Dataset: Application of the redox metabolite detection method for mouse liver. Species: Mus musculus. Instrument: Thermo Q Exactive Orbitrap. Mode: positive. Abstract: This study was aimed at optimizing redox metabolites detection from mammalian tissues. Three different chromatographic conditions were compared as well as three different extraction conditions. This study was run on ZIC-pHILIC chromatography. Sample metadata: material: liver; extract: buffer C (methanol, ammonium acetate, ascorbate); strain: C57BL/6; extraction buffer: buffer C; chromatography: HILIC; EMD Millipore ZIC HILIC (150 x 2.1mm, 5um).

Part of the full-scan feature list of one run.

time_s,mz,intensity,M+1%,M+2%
994,332.999,2.9e4,-,-
994,123.080,2.5e4,-,-
994,140.959,2.4e4,-,-
996,664.462,2.6e4,-,-
996,424.363,2.5e4,-,-
996,217.107,2.4e4,-,-
996,180.102,2.4e4,-,-
998,374.063,2.7e4,-,-
998,380.241,2.5e4,-,-
999,186.185,2.7e4,-,-
1001,139.018,1.3e5,-,-
1002,327.078,2.6e4,-,-
1002,171.959,2.6e4,-,-
1002,156.102,2.5e4,-,-
1004,287.221,2.9e4,-,-
1007,612.181,2.8e4,-,-
1008,139.018,1.2e5,-,-
1008,335.907,2.4e4,-,-
1010,139.050,7.4e4,-,-
1010,198.113,3.6e4,-,-
1010,244.191,2.6e4,-,-
1013,708.945,3.8e4,-,-
1013,112.095,2.4e4,-,-
1013,334.873,2.4e4,-,-
1014,116.053,3.3e4,-,-
1014,157.122,2.9e4,-,-
1016,139.018,1.2e5,-,-
1019,226.097,2.4e4,-,-
1020,317.149,2.6e4,-,-
1022,185.154,2.5e4,-,-
1023,403.305,2.5e4,-,-
1025,108.044,2.4e4,-,-
1025,274.910,2.4e4,-,-
1028,416.373,3.2e4,-,-
1028,457.158,2.8e4,-,-
1029,180.159,3.1e4,-,-
1029,145.170,2.8e4,-,-
1029,173.165,2.5e4,-,-
1032,157.086,2.4e4,-,-
1034,221.017,3.5e4,-,-
1035,139.018,1.3e5,-,-
1035,222.113,3.0e4,-,-
1035,125.107,2.5e4,-,-
1035,124.112,2.4e4,-,-
1037,280.983,4.1e4,-,-
1038,322.295,2.5e4,-,-
1038,164.136,2.4e4,-,-
1038,123.080,2.4e4,-,-
1040,178.131,2.6e4,-,-
1040,280.105,2.5e4,-,-
1041,194.175,2.8e4,-,-
1043,342.139,4.1e4,-,-
1043,156.102,2.9e4,-,-
1044,763.323,4.8e4,-,-
1050,120.102,9.9e4,-,-
1050,106.086,3.0e4,-,-
1052,314.147,2.7e4,-,-
1052,403.305,2.6e4,-,-
1052,476.394,2.6e4,-,-
1052,285.200,2.5e4,-,-
1052,100.024,2.4e4,-,-
1055,374.903,1.3e5,-,-
1055,357.283,2.3e4,-,-
1056,709.015,3.3e4,-,-
1056,322.295,3.0e4,-,-
1056,452.880,2.6e4,-,-
1058,346.982,2.7e4,-,-
1059,664.462,3.1e4,-,-
1061,127.112,2.4e4,-,-
1062,139.018,1.4e5,-,-
1062,181.939,3.6e4,-,-
1062,142.086,2.8e4,-,-
1064,661.614,4.8e4,-,-
1067,758.220,3.4e4,-,-
1070,233.967,6.5e4,-,-
1070,257.967,5.2e4,-,-
1070,256.983,3.7e4,-,-
1070,108.044,2.7e4,-,-
1070,123.080,2.6e4,-,-
1071,340.267,5.4e4,-,-
1071,708.872,5.4e4,-,-
1073,351.937,7.6e4,-,-
1073,580.322,3.9e4,-,-
1073,457.158,3.3e4,-,-
1073,544.457,2.7e4,-,-
1074,130.933,3.6e4,-,-
1074,137.046,3.2e4,-,-
1074,125.038,2.9e4,-,-
1074,112.095,2.7e4,-,-
1076,198.001,1.5e5,-,-
1076,297.960,9.0e4,-,-
1076,174.001,6.5e4,-,-
1076,763.476,3.6e4,-,-
1076,378.900,3.4e4,-,-
1076,173.165,2.9e4,-,-
1076,180.044,2.5e4,-,-
1077,274.994,8.8e4,-,-
1077,311.945,4.1e4,-,-
1077,352.921,3.2e4,-,-
1077,763.245,3.1e4,-,-
1077,169.086,3.0e4,-,-
1077,763.168,2.6e4,-,-
1077,251.978,2.6e4,-,-
1080,197.017,1.3e5,-,-
1082,452.880,2.8e4,-,-
1084,139.018,1.1e5,-,-
1084,342.139,3.2e4,-,-
1085,162.112,7.3e4,-,-
1085,185.154,2.6e4,-,-
1087,339.264,2.3e5,-,-
1087,212.165,2.8e4,-,-
1088,179.990,2.5e4,-,-
1088,118.069,2.5e4,-,-
1090,375.937,5.0e4,-,-
1090,190.050,2.8e4,-,-
1091,284.197,1.2e5,-,-
1091,126.055,1.1e5,-,-
1091,709.159,4.7e4,-,-
1091,252.159,3.2e4,-,-
1093,709.088,4.5e4,-,-
1093,413.884,2.5e4,-,-
1094,164.103,4.0e4,-,-
1094,225.196,2.8e4,-,-
1096,709.014,5.1e4,-,-
1097,139.075,3.0e4,-,-
1099,274.944,9.1e4,-,-
1099,185.117,2.8e4,-,-
1099,250.994,2.6e4,-,-
1099,157.086,2.5e4,-,-
1099,375.925,2.3e4,-,-
1100,215.974,3.2e4,-,-
1100,357.283,2.6e4,-,-
1100,412.850,2.4e4,-,-
1102,708.486,2.4e4,-,-
1103,661.748,5.3e4,-,-
1105,708.945,8.3e4,-,-
1106,708.730,5.3e4,-,-
1108,120.024,6.8e4,-,-
1108,661.815,6.5e4,-,-
1108,196.967,4.4e4,-,-
1108,163.079,2.5e4,-,-
1109,759.220,2.5e4,-,-
1111,273.960,8.9e4,-,-
1112,109.101,2.7e4,-,-
1112,142.086,2.5e4,-,-
1114,464.144,2.8e4,-,-
1115,139.018,1.0e5,-,-
1115,763.324,6.7e4,-,-
1115,317.149,2.6e4,-,-
1115,438.841,2.5e4,-,-
1115,405.299,2.4e4,-,-
1117,126.055,9.2e4,-,-
1117,102.013,3.9e4,-,-
1117,763.169,3.3e4,-,-
1117,166.086,2.6e4,-,-
1118,661.548,3.8e4,-,-
1118,445.120,2.6e4,-,-
1120,195.983,2.7e4,-,-
1120,122.096,2.6e4,-,-
1123,708.871,5.9e4,-,-
1123,181.122,2.4e4,-,-
1124,763.478,5.5e4,-,-
1124,334.873,2.6e4,-,-
1124,153.128,2.3e4,-,-
1126,201.087,2.4e4,-,-
1127,165.087,1.0e5,-,-
1127,763.246,4.2e4,-,-
1127,117.139,2.7e4,-,-
1130,126.055,8.5e4,-,-
1130,535.265,2.9e4,-,-
1132,234.181,3.2e4,-,-
1133,763.401,4.6e4,-,-
1133,154.134,2.9e4,-,-
1135,89.107,3.7e4,-,-
1135,168.138,2.5e4,-,-
1135,127.087,2.5e4,-,-
1136,708.802,7.7e4,-,-
1138,136.950,1.2e5,-,-
1138,123.080,3.4e4,-,-
1138,178.131,2.8e4,-,-
1139,300.923,3.4e4,-,-
1139,332.005,2.5e4,-,-
1141,220.133,3.4e4,-,-
1141,488.358,2.4e4,-,-
1141,185.154,2.4e4,-,-
1142,708.729,5.2e4,-,-
1142,709.158,4.3e4,-,-
1142,661.816,2.6e4,-,-
1144,499.205,2.4e4,-,-
1145,422.864,3.5e4,-,-
1147,296.926,1.9e5,-,-
1147,218.949,1.3e5,-,-
1147,126.055,8.7e4,-,-
1147,219.983,8.4e4,-,-
1147,362.898,8.3e4,-,-
1147,445.119,2.5e4,-,-
1148,212.165,2.5e4,-,-
1150,300.897,3.3e4,-,-
1150,180.102,2.7e4,-,-
1150,223.064,2.5e4,-,-
